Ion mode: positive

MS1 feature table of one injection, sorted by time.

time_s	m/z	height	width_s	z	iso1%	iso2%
979	102.093	1.1e1	4	-	-	-
979	795.715	8.1e0	4	-	-	-
980	539.531	2.2e1	5	-	-	-
980	575.525	2.2e1	6	-	-	-
980	535.514	1.5e1	7	-	-	-
980	586.537	1.4e1	3	-	-	-
980	752.696	1.0e1	5	-	-	-
980	534.515	1.6e1	3	-	-	-
980	229.143	1.4e1	8	-	-	-
980	500.536	9.1e0	8	-	-	-
980	441.318	7.9e0	4	-	-	-
981	578.578	3.7e1	6	-	-	-
981	636.639	3.2e1	8	-	-	-
981	593.579	3.0e1	8	-	-	-
981	548.529	2.5e1	12	-	-	-
981	103.957	2.5e1	5	-	-	-
981	698.656	1.3e1	5	-	-	-
981	499.497	8.1e0	2	-	-	-
982	616.582	3.3e1	5	-	-	-
982	612.192	3.0e1	4	-	-	-
982	644.616	2.5e1	6	-	-	-
982	560.517	1.6e1	4	-	-	-
982	682.616	1.3e1	4	-	-	-
982	157.092	1.0e1	7	-	-	-
982	582.602	3.3e1	15	-	-	-
982	696.650	1.9e1	11	-	-	-
982	689.651	1.4e1	2	-	-	-
982	687.670	1.2e1	4	-	-	-
982	714.697	9.1e0	4	-	-	-
982	472.507	6.1e0	7	-	-	-
983	611.531	9.1e0	4	-	-	-
983	186.986	1.5e1	5	-	-	-
983	170.097	1.3e1	6	-	-	-
983	112.521	1.3e1	9	-	-	-
983	359.244	1.1e1	4	-	-	-
984	565.556	2.8e1	13	-	-	-
984	624.207	2.1e1	9	-	-	-
984	526.544	1.9e1	4	-	-	-
984	645.622	1.8e1	4	-	-	-
984	927.282	9.1e0	4	-	-	-
984	725.673	6.1e0	3	-	-	-
984	638.657	2.7e1	8	-	-	-
984	601.547	2.2e1	4	-	-	-
984	795.745	1.0e1	8	-	-	-
984	142.101	9.1e0	11	-	-	-
984	731.697	8.2e0	4	-	-	-
985	596.617	3.1e1	8	-	-	-
985	524.534	2.4e1	3	-	-	-
985	676.667	2.7e1	6	-	-	-
985	619.603	2.5e1	5	-	-	-
985	243.889	2.5e1	5	-	-	-
985	551.537	2.4e1	7	-	-	-
985	549.513	2.0e1	4	-	-	-
985	541.570	1.1e1	3	-	-	-
986	550.524	2.6e1	5	-	-	-
986	525.526	1.7e1	10	-	-	-
986	508.490	1.6e1	5	-	-	-
986	111.523	1.5e1	9	-	-	-
986	646.625	2.9e1	6	-	-	-
986	616.572	2.7e1	4	-	-	-
986	684.657	1.9e1	3	-	-	-
986	638.226	1.8e1	4	-	-	-
986	734.728	1.7e1	8	-	-	-
986	703.695	1.3e1	3	-	-	-
986	556.600	9.1e0	8	-	-	-
986	764.729	7.6e0	4	-	-	-
986	129.993	5.8e0	3	-	-	-
987	548.521	2.3e1	2	-	-	-
987	611.641	1.4e1	6	-	-	-
987	639.217	1.1e1	4	-	-	-
987	584.635	1.1e1	7	-	-	-
987	384.371	7.9e0	3	-	-	-
987	681.616	1.2e1	11	-	-	-
987	100.014	9.1e0	6	-	-	-
987	713.687	7.1e0	5	-	-	-
988	578.563	3.7e1	7	-	-	-
988	612.197	3.4e1	10	-	-	-
988	632.613	3.3e1	12	-	-	-
988	605.572	3.1e1	7	-	-	-
988	628.588	2.3e1	5	-	-	-
988	647.622	2.0e1	5	-	-	-
988	563.538	2.0e1	4	-	-	-
988	553.560	1.8e1	6	-	-	-
988	570.603	1.4e1	8	-	-	-
988	500.543	7.1e0	8	-	-	-
988	650.658	2.9e1	6	-	-	-
988	624.635	2.3e1	5	-	-	-
988	406.341	2.3e1	7	-	-	-
988	140.998	1.9e1	5	-	-	-
988	102.090	1.5e1	6	-	-	-
988	453.801	1.4e1	4	-	-	-
988	689.680	1.2e1	5	-	-	-
988	514.548	1.1e1	3	-	-	-
988	702.559	9.1e0	4	-	-	-
988	485.513	5.1e0	5	-	-	-
989	576.543	2.6e1	3	-	-	-
989	612.662	1.5e1	3	-	-	-
989	658.639	1.8e1	4	-	-	-
989	758.229	6.1e0	5	-	-	-
990	590.570	3.4e1	4	-	-	-
990	102.094	1.6e1	5	-	-	-
990	301.152	1.3e1	4	-	-	-
990	721.680	7.1e0	5	-	-	-
990	604.582	3.8e1	18	-	-	-
990	646.636	2.7e1	7	-	-	-
990	603.578	2.1e1	6	-	-	-
990	577.554	2.0e1	5	-	-	-
990	112.090	9.0e0	5	-	-	-
991	103.961	3.5e1	21	-	-	-
991	621.612	2.8e1	8	-	-	-
991	669.605	1.2e1	5	-	-	-
991	537.509	1.0e1	4	-	-	-
992	273.177	2.6e1	4	-	-	-
992	579.580	2.5e1	15	-	-	-
992	629.581	1.9e1	9	-	-	-
992	538.536	3.0e1	5	-	-	-
992	576.559	3.0e1	4	-	-	-
992	273.169	2.9e1	4	-	-	-
992	526.542	2.4e1	5	-	-	-
992	391.288	1.8e1	5	-	-	-
992	170.098	1.6e1	4	-	-	-
992	324.332	1.6e1	3	-	-	-
992	556.580	1.5e1	6	-	-	-
993	566.570	3.7e1	5	-	-	-
993	619.608	3.2e1	6	-	-	-
993	552.552	2.9e1	8	-	-	-
993	610.594	2.3e1	5	-	-	-
993	580.593	3.4e1	6	-	-	-
993	413.284	2.0e1	6	-	-	-
993	647.641	1.9e1	5	-	-	-
993	794.752	1.6e1	7	-	-	-
993	498.516	1.2e1	4	-	-	-
993	507.471	1.1e1	4	-	-	-
993	756.693	1.0e1	4	-	-	-
994	620.623	3.4e1	13	-	-	-
994	554.572	3.0e1	5	-	-	-
994	614.564	2.8e1	3	-	-	-
994	638.670	2.6e1	5	-	-	-
994	593.584	2.3e1	5	-	-	-
994	562.528	2.0e1	5	-	-	-
994	105.959	1.7e1	16	-	-	-
994	173.078	9.1e0	5	-	-	-
994	610.190	2.6e1	3	-	-	-
994	677.684	1.7e1	6	-	-	-
994	574.535	1.6e1	5	-	-	-
994	535.503	1.6e1	4	-	-	-
994	496.502	1.5e1	7	-	-	-
994	487.369	1.2e1	8	-	-	-
995	553.547	1.7e1	3	-	-	-
995	684.645	1.6e1	4	-	-	-
995	149.934	1.4e1	5	-	-	-
995	645.611	2.6e1	5	-	-	-
995	642.598	1.9e1	3	-	-	-
996	182.195	2.9e1	13	-	-	-
996	565.550	2.7e1	4	-	-	-
996	633.621	2.3e1	7	-	-	-
996	184.991	2.0e1	6	-	-	-
996	142.993	7.1e0	6	-	-	-
996	536.521	2.7e1	8	-	-	-
996	582.597	2.5e1	6	-	-	-
996	562.537	2.4e1	3	-	-	-
996	630.599	2.4e1	10	-	-	-
996	555.581	2.2e1	5	-	-	-
996	686.660	2.1e1	5	-	-	-
996	672.639	1.9e1	6	-	-	-
996	355.290	1.4e1	4	-	-	-
996	528.567	1.4e1	4	-	-	-
996	704.635	1.2e1	4	-	-	-
996	136.025	1.0e1	6	-	-	-
997	651.657	1.9e1	8	-	-	-
997	143.964	1.7e1	11	-	-	-
997	611.210	5.1e0	4	-	-	-
997	618.608	3.1e1	6	-	-	-
997	339.348	1.6e1	6	-	-	-
998	338.344	3.5e1	4	-	-	-
998	619.596	2.6e1	5	-	-	-
998	641.585	1.4e1	3	-	-	-
999	261.148	3.0e1	3	-	-	-
999	599.540	1.6e1	5	-	-	-
999	561.525	1.6e1	5	-	-	-
999	112.087	1.3e1	10	-	-	-
1000	436.357	3.6e1	6	-	-	-
1000	608.622	3.2e1	4	-	-	-
1000	622.642	2.7e1	4	-	-	-
1000	559.514	1.4e1	6	-	-	-
1000	654.614	1.6e1	3	-	-	-
1000	547.509	1.4e1	6	-	-	-
1000	553.567	1.3e1	4	-	-	-
1000	586.530	1.3e1	4	-	-	-
1001	548.530	2.1e1	3	-	-	-
1001	663.478	1.4e1	2	-	-	-
1001	523.516	1.3e1	6	-	-	-
1001	111.523	6.1e0	7	-	-	-
1001	686.670	1.6e1	5	-	-	-
1002	576.559	2.9e1	4	-	-	-
1002	182.192	2.3e1	5	-	-	-
1002	619.586	2.1e1	3	-	-	-
1002	673.647	1.6e1	5	-	-	-
1002	742.705	1.2e1	4	-	-	-
1002	243.891	8.1e0	5	-	-	-
1002	594.606	3.3e1	4	-	-	-
1002	596.611	3.2e1	3	-	-	-
1002	616.583	2.5e1	5	-	-	-
1002	526.518	1.9e1	6	-	-	-
1002	124.090	9.1e0	5	-	-	-
1003	716.683	1.6e1	5	-	-	-
1003	593.455	1.2e1	4	-	-	-
1003	484.482	9.1e0	5	-	-	-
1003	157.085	7.1e0	4	-	-	-
1004	538.541	3.1e1	9	-	-	-
1004	621.618	3.0e1	5	-	-	-
1004	591.576	2.6e1	9	-	-	-
1004	628.571	1.7e1	5	-	-	-
1004	694.665	1.7e1	5	-	-	-
1004	558.503	1.4e1	3	-	-	-
1004	573.530	1.4e1	5	-	-	-
1004	525.506	1.2e1	7	-	-	-
1004	105.957	1.2e1	11	-	-	-
1004	663.583	1.1e1	5	-	-	-
1004	338.350	3.2e1	4	-	-	-
1004	609.624	2.7e1	5	-	-	-
1004	666.670	2.4e1	5	-	-	-
1004	548.522	2.3e1	7	-	-	-
1004	803.573	1.5e1	3	-	-	-
1004	229.150	1.2e1	13	-	-	-
1004	100.508	1.1e1	5	-	-	-
1004	519.298	9.1e0	4	-	-	-
1004	158.968	9.1e0	8	-	-	-
1005	512.521	2.0e1	11	-	-	-
1005	705.724	1.3e1	5	-	-	-
1005	552.566	2.7e1	6	-	-	-
1005	574.531	2.0e1	8	-	-	-
1005	250.183	1.6e1	7	-	-	-
1006	554.563	2.5e1	10	-	-	-
1006	536.519	2.0e1	3	-	-	-
1006	589.559	2.0e1	4	-	-	-
1006	659.635	1.8e1	4	-	-	-
1006	355.290	1.7e1	5	-	-	-
1006	535.501	1.6e1	5	-	-	-
1006	697.636	1.1e1	5	-	-	-
1006	273.173	3.3e1	6	-	-	-
1006	692.676	2.1e1	4	-	-	-
1006	102.083	1.6e1	7	-	-	-
1006	129.991	1.5e1	5	-	-	-
1006	112.016	1.3e1	9	-	-	-
1006	229.155	1.2e1	6	-	-	-
1006	707.745	1.1e1	4	-	-	-
1007	590.573	3.6e1	7	-	-	-
1007	146.986	3.0e1	11	-	-	-
1007	647.632	2.5e1	4	-	-	-
1007	644.608	2.4e1	7	-	-	-
1007	394.306	2.1e1	4	-	-	-
1007	553.550	1.7e1	4	-	-	-
1007	708.701	1.5e1	4	-	-	-
1007	641.600	1.4e1	4	-	-	-
1007	745.688	1.0e1	6	-	-	-
1007	528.543	8.1e0	4	-	-	-
1007	517.310	4.9e0	4	-	-	-
1007	642.610	1.3e1	5	-	-	-
1007	699.650	1.2e1	5	-	-	-
1007	533.481	1.0e1	3	-	-	-
1007	464.422	5.1e0	4	-	-	-
1008	608.623	2.8e1	6	-	-	-
1008	593.582	2.8e1	9	-	-	-
1008	226.959	1.6e1	4	-	-	-
1008	581.582	2.4e1	12	-	-	-
1008	799.697	2.3e1	8	-	-	-
1008	443.336	2.2e1	4	-	-	-
1009	650.659	3.3e1	6	-	-	-
1009	684.641	2.3e1	3	-	-	-
1009	624.648	2.3e1	6	-	-	-
1009	668.644	2.3e1	7	-	-	-
1009	184.994	1.0e1	4	-	-	-
1009	564.204	6.1e0	5	-	-	-
1010	618.599	3.3e1	8	-	-	-
1010	406.331	2.1e1	5	-	-	-
1010	567.564	2.0e1	4	-	-	-
1010	112.091	1.2e1	7	-	-	-
1010	820.738	1.2e1	7	-	-	-
1010	606.595	3.5e1	10	-	-	-
1010	524.523	2.6e1	4	-	-	-
1010	633.603	2.4e1	6	-	-	-
1010	617.572	2.2e1	5	-	-	-
1010	526.533	2.1e1	4	-	-	-
1010	170.098	1.3e1	11	-	-	-
1011	590.567	3.2e1	11	-	-	-
1011	640.593	2.7e1	4	-	-	-
1011	538.522	2.4e1	3	-	-	-
1011	663.670	1.5e1	8	-	-	-
1011	630.603	2.5e1	4	-	-	-
1011	681.636	1.1e1	4	-	-	-
1011	598.656	9.1e0	3	-	-	-
1012	622.631	3.4e1	13	-	-	-
1012	648.641	3.2e1	14	-	-	-
1012	631.593	3.1e1	4	-	-	-
1012	688.682	2.3e1	8	-	-	-
1012	217.112	1.9e1	3	-	-	-
1012	615.559	1.7e1	4	-	-	-
1012	752.719	1.2e1	5	-	-	-
1012	591.564	2.5e1	8	-	-	-
1012	605.592	2.4e1	7	-	-	-
1012	525.522	1.5e1	7	-	-	-
1013	634.628	3.2e1	7	-	-	-
1014	577.554	3.1e1	3	-	-	-
1014	500.529	1.1e1	3	-	-	-
1014	649.535	1.0e1	4	-	-	-
1014	566.572	3.8e1	11	-	-	-
1014	650.676	2.7e1	5	-	-	-
1014	666.686	2.4e1	4	-	-	-
1014	536.526	2.1e1	3	-	-	-
1014	555.562	1.8e1	6	-	-	-
1014	560.531	1.7e1	3	-	-	-
1014	147.935	1.4e1	3	-	-	-
1014	730.764	1.1e1	4	-	-	-
1015	647.626	2.8e1	6	-	-	-
1015	399.316	2.1e1	3	-	-	-
1015	690.678	2.1e1	6	-	-	-
1015	794.736	1.6e1	3	-	-	-
1015	273.176	2.7e1	3	-	-	-
1015	645.614	2.6e1	8	-	-	-
1015	588.556	2.0e1	3	-	-	-
1015	229.141	2.0e1	4	-	-	-
1015	487.377	1.7e1	12	-	-	-
1015	626.566	1.5e1	6	-	-	-
1016	580.582	3.5e1	6	-	-	-
1016	565.564	2.5e1	5	-	-	-
1016	684.643	2.3e1	4	-	-	-
1016	609.630	1.8e1	6	-	-	-
1016	100.512	7.1e0	3	-	-	-
1016	622.621	3.1e1	3	-	-	-
1016	663.669	2.1e1	4	-	-	-
1016	547.508	1.3e1	3	-	-	-
1016	279.170	1.1e1	5	-	-	-
1017	550.534	3.0e1	5	-	-	-
1017	575.532	1.9e1	5	-	-	-
1017	583.599	1.7e1	4	-	-	-
1017	683.639	1.3e1	4	-	-	-
1017	158.969	1.3e1	8	-	-	-
1017	493.464	1.1e1	5	-	-	-
1017	229.146	9.1e0	5	-	-	-
1017	674.658	3.1e1	10	-	-	-
1017	564.542	3.1e1	4	-	-	-
1017	603.565	2.0e1	5	-	-	-
1017	443.337	2.0e1	6	-	-	-
1017	171.147	9.1e0	4	-	-	-
1018	650.662	2.8e1	4	-	-	-
1018	644.614	2.1e1	5	-	-	-
1018	512.514	1.1e1	4	-	-	-
1018	559.515	1.0e1	5	-	-	-
1018	772.782	6.1e0	6	-	-	-
1018	659.627	2.3e1	3	-	-	-
1018	535.507	1.3e1	4	-	-	-
1019	193.159	2.6e1	3	-	-	-
1019	704.712	2.2e1	4	-	-	-
1019	265.960	1.7e1	4	-	-	-
1019	136.027	8.1e0	4	-	-	-
1019	548.525	2.4e1	4	-	-	-
1020	175.155	2.4e1	3	-	-	-
1020	662.673	2.4e1	6	-	-	-
1020	561.526	1.8e1	7	-	-	-
1020	338.530	1.5e1	4	-	-	-
1020	341.367	3.1e1	3	-	-	-
1020	825.691	1.6e1	7	-	-	-
1021	170.097	1.2e1	5	-	-	-
1021	391.289	3.6e1	3	-	-	-
1021	582.601	3.2e1	2	-	-	-
1021	700.666	1.7e1	3	-	-	-
1021	640.582	1.3e1	6	-	-	-
1022	567.574	3.1e1	12	-	-	-
1022	629.588	2.1e1	5	-	-	-
1022	690.707	1.8e1	10	-	-	-
1022	799.687	1.8e1	3	-	-	-
1022	129.991	1.6e1	13	-	-	-
1022	495.460	1.3e1	5	-	-	-
1022	578.570	3.7e1	21	-	-	-
1022	522.501	2.2e1	5	-	-	-
1022	399.322	2.2e1	4	-	-	-
1022	520.507	1.8e1	5	-	-	-
1022	359.247	1.6e1	5	-	-	-
1022	549.529	1.6e1	4	-	-	-
1022	611.654	1.3e1	6	-	-	-
1022	511.520	1.1e1	4	-	-	-
1023	554.567	3.6e1	5	-	-	-
1023	794.719	1.9e1	4	-	-	-
1023	597.627	1.5e1	7	-	-	-
1023	568.587	3.6e1	12	-	-	-
1023	103.960	2.3e1	17	-	-	-
1023	687.674	1.4e1	5	-	-	-
1023	304.983	1.0e1	5	-	-	-
1024	562.531	3.4e1	6	-	-	-
1024	604.578	3.3e1	4	-	-	-
1024	593.589	3.2e1	6	-	-	-
1024	717.681	1.8e1	3	-	-	-
1024	506.482	1.4e1	3	-	-	-
1024	559.505	1.2e1	3	-	-	-
1024	676.664	3.5e1	6	-	-	-
1024	533.497	2.4e1	5	-	-	-
1024	575.543	2.2e1	4	-	-	-
1025	635.633	3.2e1	4	-	-	-
1025	605.583	3.1e1	8	-	-	-
